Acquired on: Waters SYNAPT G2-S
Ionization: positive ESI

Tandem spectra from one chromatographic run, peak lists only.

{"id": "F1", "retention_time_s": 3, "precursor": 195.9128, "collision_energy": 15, "peakList": [[138.953, 999], [132.898, 385], [118.922, 342], [165.076, 289], [167.090, 289], [138.064, 267], [128.904, 214], [145.869, 203], [156.959, 201], [133.912, 189], [126.986, 181], [188.085, 171], [136.929, 160]]}

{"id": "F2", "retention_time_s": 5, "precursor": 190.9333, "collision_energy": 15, "peakList": [[135.045, 999], [113.955, 319], [152.903, 237], [165.067, 219], [134.893, 195], [115.054, 139], [113.964, 123]]}

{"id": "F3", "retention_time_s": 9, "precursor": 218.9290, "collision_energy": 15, "peakList": [[138.935, 999], [151.918, 538], [118.921, 400], [119.968, 323], [130.068, 277], [130.022, 261], [194.907, 261], [176.117, 246], [113.951, 225]]}

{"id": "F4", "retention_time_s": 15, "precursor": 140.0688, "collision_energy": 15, "peakList": [[114.169, 999], [100.775, 992], [117.741, 856], [140.069, 749], [102.442, 642], [128.897, 597]]}

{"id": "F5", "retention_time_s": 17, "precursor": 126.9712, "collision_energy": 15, "peakList": [[111.967, 999]]}

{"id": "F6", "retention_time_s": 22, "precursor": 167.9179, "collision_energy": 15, "peakList": [[128.063, 999], [106.432, 937]]}

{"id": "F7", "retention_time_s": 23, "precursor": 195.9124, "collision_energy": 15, "peakList": [[128.054, 999], [171.821, 786], [137.134, 765], [114.950, 638], [138.963, 595], [154.942, 595], [108.968, 446], [110.021, 383], [103.001, 340], [122.950, 340], [129.042, 340], [111.887, 319], [176.898, 319], [138.068, 298]]}

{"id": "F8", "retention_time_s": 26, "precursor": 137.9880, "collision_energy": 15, "peakList": [[104.955, 999], [133.415, 883], [134.246, 837], [133.514, 418], [102.270, 391], [104.283, 390]]}

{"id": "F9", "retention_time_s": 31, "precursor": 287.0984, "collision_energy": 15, "peakList": [[209.872, 999], [250.897, 197], [229.875, 197], [246.897, 188], [209.880, 177], [192.870, 174], [126.853, 156], [194.950, 151], [223.827, 151], [230.872, 151], [104.886, 147], [166.933, 142], [228.883, 142], [211.876, 138], [226.887, 133], [210.878, 132], [250.731, 119], [168.869, 105], [283.905, 105], [165.084, 101], [255.806, 101], [277.208, 101], [209.914, 92], [149.904, 87], [191.194, 87], [252.898, 87], [157.901, 83], [167.935, 83]]}

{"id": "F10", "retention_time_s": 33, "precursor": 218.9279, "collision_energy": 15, "peakList": [[156.098, 999], [118.919, 723], [210.872, 723], [156.891, 701], [157.063, 680], [134.901, 595], [168.877, 574], [136.931, 553], [204.082, 510], [128.062, 508], [137.074, 483], [132.904, 468], [130.978, 404], [117.959, 340], [164.886, 298]]}

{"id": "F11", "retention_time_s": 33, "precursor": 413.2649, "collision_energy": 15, "peakList": [[339.837, 999], [330.799, 835], [343.926, 835], [248.824, 720], [266.821, 557], [242.144, 426], [308.156, 377], [413.262, 363], [290.851, 360], [316.884, 360], [293.823, 344], [299.807, 328], [333.298, 328], [396.830, 311], [310.805, 295], [343.749, 295], [249.833, 279], [154.069, 262], [299.744, 262], [311.310, 246], [264.805, 229], [352.900, 229], [413.271, 194]]}

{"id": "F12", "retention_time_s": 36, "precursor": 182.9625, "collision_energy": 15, "peakList": [[140.918, 999], [144.948, 946], [114.955, 895], [112.922, 892], [127.978, 786], [148.089, 762], [166.943, 762], [149.015, 736], [169.053, 605], [144.982, 500], [116.989, 473], [158.898, 447], [108.960, 368], [114.959, 210]]}

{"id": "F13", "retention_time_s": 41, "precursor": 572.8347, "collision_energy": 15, "peakList": [[196.879, 999], [202.885, 696], [112.896, 492], [180.905, 475], [244.868, 446], [304.834, 413], [212.851, 309], [114.893, 293], [196.869, 286], [207.014, 261], [402.782, 254], [329.384, 251], [218.855, 233], [246.002, 214], [272.982, 210], [214.064, 203], [370.933, 199], [178.001, 191], [276.814, 186], [236.831, 184], [260.844, 180], [334.770, 176], [320.800, 174], [176.938, 169], [160.962, 168], [300.876, 165], [382.784, 165], [164.933, 154]]}

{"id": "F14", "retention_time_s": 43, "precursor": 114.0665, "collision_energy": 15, "peakList": [[114.067, 999], [111.922, 67], [109.145, 58], [104.098, 45], [100.897, 41], [110.873, 41], [110.952, 40], [111.842, 38], [110.855, 37], [102.043, 36], [106.104, 33], [109.118, 33], [101.963, 32], [106.961, 28], [102.082, 25], [101.923, 20], [112.102, 20], [111.853, 19], [112.061, 19]]}

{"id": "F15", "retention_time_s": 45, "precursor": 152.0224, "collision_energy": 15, "peakList": [[131.833, 999]]}

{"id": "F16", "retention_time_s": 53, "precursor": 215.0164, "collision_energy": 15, "peakList": [[118.919, 999], [136.073, 746], [116.070, 685], [144.098, 671], [112.090, 645], [114.092, 645], [154.016, 604], [153.067, 584], [154.121, 484], [109.075, 463], [207.140, 463], [138.056, 463], [131.162, 443], [158.078, 383], [144.104, 371], [136.934, 322], [115.053, 302]]}

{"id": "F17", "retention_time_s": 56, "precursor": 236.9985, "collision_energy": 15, "peakList": [[110.036, 999], [102.984, 543], [126.057, 537], [224.070, 478], [122.028, 452], [166.074, 445], [185.062, 358], [128.109, 348], [226.242, 337], [108.052, 326], [143.001, 326], [147.061, 304], [205.231, 282], [133.024, 261], [122.033, 243], [180.088, 239], [109.054, 228], [114.056, 228], [170.091, 228], [158.081, 204], [143.049, 195], [156.990, 163], [168.093, 152], [126.052, 148]]}

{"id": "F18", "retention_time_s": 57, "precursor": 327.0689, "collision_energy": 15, "peakList": [[327.064, 999], [305.285, 851], [150.056, 695], [110.071, 623], [136.931, 551], [151.991, 491], [121.074, 370], [255.065, 360], [196.071, 348], [159.894, 324], [248.008, 324], [140.072, 312], [142.976, 300], [124.989, 289], [152.067, 288], [137.044, 276], [136.061, 275], [124.994, 274], [116.947, 264], [135.961, 264], [185.132, 264], [185.045, 252], [206.048, 252], [284.043, 252], [136.924, 240], [172.058, 240], [228.044, 228], [191.001, 225]]}

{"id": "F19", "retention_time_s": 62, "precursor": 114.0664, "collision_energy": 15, "peakList": [[114.063, 999], [114.056, 453]]}

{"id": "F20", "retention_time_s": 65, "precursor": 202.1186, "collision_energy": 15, "peakList": [[115.042, 999], [126.002, 811], [132.045, 490], [163.099, 490], [158.956, 452], [159.094, 452], [158.130, 447], [125.023, 358], [125.070, 358], [138.056, 351], [113.939, 339], [148.887, 339], [122.036, 336], [114.960, 264], [175.105, 264]]}

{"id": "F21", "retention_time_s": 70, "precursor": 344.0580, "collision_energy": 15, "peakList": [[215.015, 999], [187.059, 677], [138.101, 664], [133.029, 652], [193.032, 577], [167.082, 539], [126.040, 514], [128.071, 514], [271.907, 514], [228.959, 476], [240.046, 464], [261.966, 464], [344.061, 446], [167.031, 439], [278.914, 401], [193.062, 389], [145.968, 376], [157.051, 376], [254.978, 376], [327.068, 376], [214.913, 351], [284.039, 351], [142.018, 339], [158.989, 339], [172.067, 339], [326.083, 339], [147.029, 337], [153.065, 326]]}

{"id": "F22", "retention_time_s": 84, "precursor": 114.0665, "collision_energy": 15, "peakList": [[114.068, 999]]}

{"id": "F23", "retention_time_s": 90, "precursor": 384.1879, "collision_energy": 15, "peakList": [[252.074, 999], [162.076, 625], [188.059, 476], [110.071, 395], [192.051, 362], [156.077, 271], [164.083, 270], [234.064, 269], [252.067, 258], [119.036, 166], [136.063, 147], [366.175, 125], [188.052, 112], [207.096, 111], [136.068, 110], [384.184, 109], [207.078, 107], [118.924, 99], [225.098, 95], [208.070, 93], [235.748, 87], [358.273, 85], [150.056, 82], [164.078, 82], [207.069, 81], [152.964, 79], [189.041, 79], [207.088, 77]]}

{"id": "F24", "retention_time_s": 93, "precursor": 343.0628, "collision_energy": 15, "peakList": [[129.106, 999], [166.084, 933], [178.070, 854], [124.008, 806], [156.079, 790], [110.072, 709], [225.957, 693], [151.005, 612], [287.813, 596], [181.005, 580], [196.950, 548], [249.018, 548], [125.072, 516], [195.036, 516], [136.063, 500], [196.967, 500], [173.867, 467], [153.853, 451], [233.092, 451], [254.008, 451], [247.004, 403], [206.021, 387], [227.051, 370], [152.054, 354], [152.902, 354], [123.054, 338], [139.054, 338], [304.038, 338]]}

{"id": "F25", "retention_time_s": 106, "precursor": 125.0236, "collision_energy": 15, "peakList": [[110.035, 999]]}

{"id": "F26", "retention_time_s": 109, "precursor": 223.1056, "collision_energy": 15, "peakList": [[143.035, 999], [136.073, 957], [136.086, 943], [220.827, 754], [204.062, 735], [180.077, 716], [118.064, 698], [163.113, 696], [110.035, 679], [131.062, 679], [141.014, 679], [163.025, 679], [109.091, 673], [117.061, 636], [140.046, 622], [196.073, 622], [132.958, 620], [178.062, 582], [109.059, 547], [188.085, 547], [163.062, 528], [109.048, 509], [130.063, 509], [166.113, 509], [178.073, 509], [206.116, 509], [151.063, 508], [138.103, 490]]}

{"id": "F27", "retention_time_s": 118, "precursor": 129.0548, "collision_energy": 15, "peakList": [[104.049, 999], [105.056, 103], [117.058, 51], [105.043, 47]]}

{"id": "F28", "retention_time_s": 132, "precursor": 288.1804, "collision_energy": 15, "peakList": [[137.061, 999], [144.102, 959], [175.067, 826], [178.121, 786], [151.058, 746], [245.168, 733], [125.073, 719], [190.025, 705], [216.070, 692], [109.065, 626], [137.079, 626], [200.224, 626], [229.109, 626], [230.941, 626], [134.958, 612], [195.002, 612], [241.046, 599], [142.068, 586], [185.101, 559], [214.954, 533], [130.151, 531], [176.009, 519], [243.215, 519], [182.062, 493], [208.077, 493], [150.973, 479], [219.062, 466], [221.199, 466]]}

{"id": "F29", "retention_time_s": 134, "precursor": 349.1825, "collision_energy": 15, "peakList": [[177.055, 999], [105.071, 869], [227.091, 869], [120.084, 829], [242.105, 669], [121.065, 649], [287.109, 619], [253.115, 579], [269.096, 579], [127.023, 569], [231.978, 569], [176.071, 559], [192.072, 549], [304.096, 539], [166.086, 539], [135.066, 531], [136.077, 509], [262.108, 500], [186.116, 480], [302.121, 470], [323.103, 460], [199.077, 450], [158.095, 430], [191.055, 420], [285.110, 420], [170.058, 412], [163.004, 410], [134.059, 390]]}

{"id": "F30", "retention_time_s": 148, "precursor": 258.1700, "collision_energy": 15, "peakList": [[176.964, 999], [222.186, 372], [240.196, 262], [194.974, 180], [139.108, 142], [239.118, 140], [137.096, 132], [116.076, 125], [200.889, 111], [170.156, 107], [148.965, 99], [165.070, 97], [133.984, 95], [143.075, 93], [193.807, 83], [166.011, 81], [184.078, 80], [144.102, 77], [203.044, 77], [215.086, 75], [130.066, 71], [139.008, 71], [160.071, 71], [131.050, 71], [170.790, 69], [198.112, 69], [216.103, 69], [105.034, 65]]}

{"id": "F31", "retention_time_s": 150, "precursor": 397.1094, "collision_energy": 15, "peakList": [[162.984, 999], [223.062, 905], [224.095, 699], [221.079, 657], [223.094, 638], [223.056, 623], [191.108, 620], [163.988, 619], [218.015, 569], [159.089, 566], [174.021, 539], [107.049, 539], [110.968, 529], [314.059, 529], [241.028, 519], [198.106, 500], [270.034, 500], [289.033, 480], [178.083, 470], [309.007, 450], [221.130, 441], [204.982, 440], [122.033, 420], [194.116, 420], [149.095, 390], [223.068, 380], [145.089, 380], [294.211, 380]]}

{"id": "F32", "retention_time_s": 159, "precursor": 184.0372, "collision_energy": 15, "peakList": [[128.062, 999], [129.069, 888], [113.998, 688], [105.073, 666], [127.065, 577], [140.025, 577], [143.088, 555], [107.048, 509], [144.093, 488], [155.073, 488], [159.103, 444], [169.079, 422], [169.969, 422], [146.059, 377], [116.061, 355], [109.890, 333], [145.077, 333], [154.067, 333], [107.983, 311], [124.076, 311], [138.092, 311]]}

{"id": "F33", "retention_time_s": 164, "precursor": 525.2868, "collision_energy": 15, "peakList": [[357.998, 999], [110.072, 925], [384.743, 852], [157.074, 808], [391.248, 749], [130.064, 734], [239.069, 734], [217.088, 705], [353.668, 690], [178.018, 676], [136.051, 661], [344.119, 661], [249.146, 646], [334.202, 646], [307.083, 636], [159.087, 617], [247.147, 617], [176.090, 588], [240.134, 558], [268.076, 558], [510.273, 529], [311.819, 514], [318.795, 514], [339.284, 514], [225.115, 500], [211.124, 485], [118.906, 441], [392.130, 441]]}

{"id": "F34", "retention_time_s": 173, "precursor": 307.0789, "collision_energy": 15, "peakList": [[163.007, 999], [147.983, 726], [147.012, 367], [226.970, 215], [148.988, 100], [164.010, 94], [165.993, 61], [199.136, 44], [148.984, 41]]}

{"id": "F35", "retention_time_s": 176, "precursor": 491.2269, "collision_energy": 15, "peakList": [[265.038, 999], [163.008, 714], [317.149, 714], [403.167, 659], [194.096, 615], [329.154, 571], [456.189, 571], [188.039, 560], [207.093, 560], [250.016, 538], [138.063, 483], [208.000, 483], [173.998, 461], [179.085, 450], [201.057, 450], [229.074, 450], [163.075, 428], [173.097, 428], [252.151, 428], [167.047, 417], [283.051, 417], [452.058, 406], [467.111, 395], [133.064, 384], [294.074, 384], [191.004, 377], [112.057, 373], [306.001, 373]]}

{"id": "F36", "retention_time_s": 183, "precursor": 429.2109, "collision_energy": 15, "peakList": [[235.170, 999], [253.140, 758], [123.081, 678], [307.116, 651], [247.031, 589], [337.040, 535], [303.082, 518], [171.997, 500], [133.982, 499], [237.021, 482], [289.139, 482], [109.066, 473], [171.117, 461], [177.121, 446], [191.028, 446], [327.050, 446], [163.992, 437], [210.030, 428], [414.118, 410], [136.084, 401], [180.993, 401], [219.031, 401], [223.248, 401], [192.026, 383], [217.183, 366], [274.142, 366], [145.065, 357], [149.099, 357]]}

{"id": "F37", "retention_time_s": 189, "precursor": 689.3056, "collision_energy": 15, "peakList": [[120.082, 999], [130.067, 694], [159.091, 629], [544.754, 564], [674.907, 540], [680.375, 517], [666.284, 476], [609.832, 464], [165.823, 458], [667.357, 447], [503.261, 394], [124.844, 382], [595.650, 376], [134.024, 370], [264.151, 347], [563.350, 347], [632.400, 347], [622.650, 341], [667.633, 341], [115.085, 340], [625.411, 335], [650.498, 335], [662.815, 335], [298.675, 323], [307.152, 317], [341.881, 317], [613.325, 306], [628.292, 306]]}

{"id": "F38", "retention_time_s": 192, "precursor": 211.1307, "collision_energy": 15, "peakList": [[109.982, 999], [108.082, 970], [184.084, 913], [141.071, 828], [193.927, 828], [106.065, 799], [151.916, 652], [158.062, 628], [105.066, 571], [115.054, 571], [142.016, 571], [130.014, 542], [166.077, 535], [156.021, 485], [162.042, 457], [170.986, 428], [137.107, 400], [182.004, 400]]}

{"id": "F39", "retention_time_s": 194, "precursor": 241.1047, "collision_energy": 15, "peakList": [[111.850, 999], [193.052, 757], [121.066, 742], [113.896, 699], [219.225, 685], [183.192, 628], [112.980, 614], [141.072, 614], [215.230, 599], [105.051, 585], [132.006, 585], [219.861, 557], [138.094, 528], [113.043, 514], [159.050, 500], [119.049, 471], [149.095, 442], [184.052, 428], [226.820, 428], [132.959, 414], [179.087, 414], [216.215, 414], [125.072, 400], [115.051, 371], [118.070, 371], [153.071, 371], [224.134, 371], [156.890, 357]]}

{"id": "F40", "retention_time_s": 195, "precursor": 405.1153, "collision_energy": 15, "peakList": [[229.084, 999], [229.075, 720], [235.169, 649], [213.088, 573], [301.130, 541], [405.112, 530], [323.700, 519], [231.096, 497], [250.110, 487], [273.129, 476], [230.161, 454], [244.024, 422], [153.072, 411], [153.062, 389], [364.037, 389], [186.969, 368], [272.125, 368], [121.102, 346], [228.997, 346], [260.059, 335], [109.102, 324], [171.080, 324], [187.056, 324], [230.122, 324], [244.120, 324], [107.084, 324], [230.009, 314], [232.085, 303]]}

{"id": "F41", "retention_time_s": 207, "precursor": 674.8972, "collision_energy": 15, "peakList": [[120.079, 999], [130.065, 857], [639.273, 822], [669.903, 822], [652.483, 775], [159.094, 745], [665.698, 667], [638.291, 660], [136.074, 631], [613.501, 626], [661.085, 620], [594.061, 559], [634.889, 559], [658.892, 552], [119.048, 546], [674.901, 546], [633.067, 532], [115.086, 525], [587.040, 505], [666.703, 485], [661.903, 478], [669.292, 478], [112.086, 458], [506.819, 451], [666.095, 451], [671.904, 451], [671.890, 445], [643.480, 438]]}

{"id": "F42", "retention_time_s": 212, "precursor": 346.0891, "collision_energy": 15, "peakList": [[186.022, 999], [147.080, 847], [266.977, 673], [202.017, 510], [184.003, 445], [242.125, 423], [173.098, 391], [215.105, 380], [144.104, 369], [322.990, 358], [172.076, 357], [107.085, 348], [149.908, 337], [172.991, 337], [277.998, 337], [287.088, 337], [105.034, 326], [105.070, 326], [165.069, 326], [116.065, 315], [254.022, 315], [260.067, 315], [110.989, 304], [145.101, 304], [147.115, 304], [188.037, 304], [257.044, 304], [287.813, 304]]}

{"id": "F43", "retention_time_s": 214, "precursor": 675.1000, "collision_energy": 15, "peakList": [[438.847, 999], [669.899, 986], [293.003, 885], [675.108, 822], [494.800, 809], [320.180, 784], [646.966, 708], [237.134, 683], [363.987, 670], [356.376, 645], [299.790, 619], [631.773, 619], [636.428, 619], [651.324, 619], [132.083, 608], [279.850, 607], [331.334, 607], [440.043, 607], [541.144, 607], [155.093, 594], [213.141, 582], [397.778, 582], [649.071, 569], [344.244, 531], [580.534, 506], [286.953, 493], [269.990, 480], [340.710, 480]]}

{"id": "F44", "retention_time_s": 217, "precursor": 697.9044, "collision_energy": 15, "peakList": [[674.690, 999], [672.627, 520], [692.723, 488], [136.078, 411], [669.694, 399], [694.093, 333], [590.989, 314], [495.831, 305], [688.700, 305], [694.493, 305], [502.297, 291], [237.965, 263], [489.425, 249], [671.499, 249], [390.034, 244], [675.494, 244], [573.334, 235], [597.748, 230], [106.895, 225], [480.232, 225], [579.224, 225], [261.708, 220], [370.908, 220], [500.844, 220], [397.942, 216], [601.011, 216], [697.906, 216], [458.554, 206]]}

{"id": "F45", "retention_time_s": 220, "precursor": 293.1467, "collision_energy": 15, "peakList": [[193.091, 999], [186.093, 958], [209.104, 897], [143.086, 856], [167.070, 795], [186.010, 754], [131.084, 734], [168.072, 734], [155.088, 714], [185.131, 652], [125.009, 571], [248.152, 571], [207.077, 550], [211.071, 550], [220.079, 530], [133.100, 489], [172.864, 469], [214.873, 469], [247.035, 469], [107.086, 428], [133.881, 408], [102.090, 387], [227.102, 387], [234.068, 387], [277.063, 387], [160.993, 380], [199.152, 367], [133.077, 347]]}

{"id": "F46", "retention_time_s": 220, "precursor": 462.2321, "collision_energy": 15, "peakList": [[462.235, 999], [139.005, 184], [320.137, 175], [249.108, 158], [227.124, 147], [261.058, 143], [289.140, 140], [253.126, 127], [227.130, 127], [303.119, 124], [141.016, 114], [361.114, 111], [168.072, 101], [299.986, 96], [287.704, 91], [147.888, 88], [405.225, 86], [228.132, 80], [195.067, 78], [287.122, 75], [213.168, 70], [378.017, 70], [158.912, 67], [265.131, 67], [434.354, 67], [152.148, 65], [375.133, 62], [401.940, 62]]}

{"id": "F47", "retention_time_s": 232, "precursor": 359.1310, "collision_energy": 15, "peakList": [[243.055, 999], [143.089, 892], [221.091, 838], [146.056, 624], [188.106, 624], [319.070, 606], [107.086, 589], [120.079, 589], [115.966, 587], [185.135, 571], [259.822, 571], [195.999, 553], [211.078, 553], [105.070, 535], [129.071, 517], [252.085, 517], [223.062, 500], [348.371, 500], [174.015, 482], [341.221, 482], [211.939, 480], [161.099, 464], [290.095, 446], [162.001, 428], [319.189, 428], [155.012, 410], [187.077, 410], [222.060, 410]]}

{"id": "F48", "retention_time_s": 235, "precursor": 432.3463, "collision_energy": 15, "peakList": [[432.346, 999], [260.129, 65], [189.052, 57], [391.209, 55], [258.021, 40], [244.938, 32], [421.831, 30], [118.063, 29], [392.211, 28], [251.182, 25], [174.077, 24], [371.110, 24], [237.025, 23], [239.113, 23], [146.058, 20], [259.045, 20], [392.091, 20], [374.414, 20], [423.042, 20], [234.114, 19], [318.044, 19], [377.939, 19], [140.960, 19], [209.089, 18], [153.943, 18], [182.000, 18], [269.128, 18], [273.061, 18]]}

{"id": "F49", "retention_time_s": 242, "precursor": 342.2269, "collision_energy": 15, "peakList": [[342.227, 999], [163.109, 747], [145.105, 666], [102.092, 519], [296.090, 411], [144.029, 401], [144.102, 401], [262.901, 392], [191.138, 362], [287.115, 362], [136.058, 353], [285.767, 343], [194.045, 332], [107.087, 323], [136.073, 323], [100.854, 313], [159.111, 313], [165.946, 313], [169.083, 313], [170.082, 313], [192.187, 313], [318.223, 294], [158.098, 293], [181.128, 288], [237.159, 284], [141.176, 274], [210.031, 274], [143.018, 264]]}

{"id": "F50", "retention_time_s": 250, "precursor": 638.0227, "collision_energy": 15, "peakList": [[543.323, 999], [214.083, 444], [175.120, 436], [486.306, 407], [117.066, 406], [232.091, 376], [613.367, 352], [159.115, 289], [145.061, 282], [544.327, 274], [285.156, 258], [259.142, 255], [303.164, 237], [632.358, 202], [569.857, 199], [200.142, 183], [613.868, 173], [632.345, 172], [526.299, 169], [155.081, 156], [183.148, 156], [241.128, 148], [250.924, 146], [144.080, 142], [184.068, 142], [357.183, 142], [469.282, 140], [498.275, 139]]}

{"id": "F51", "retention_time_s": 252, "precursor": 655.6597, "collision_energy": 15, "peakList": [[645.658, 999], [608.661, 862], [250.269, 644], [325.151, 411], [362.117, 395], [533.207, 395], [210.165, 387], [548.912, 370], [645.987, 354], [408.276, 338], [433.200, 338], [363.395, 330], [563.787, 330], [180.103, 314], [628.347, 306], [312.120, 290], [303.097, 274], [226.088, 242], [413.471, 234], [252.135, 226], [401.065, 226], [466.149, 226], [363.891, 218], [472.448, 218], [623.325, 210], [308.088, 201], [554.782, 201], [291.294, 193]]}
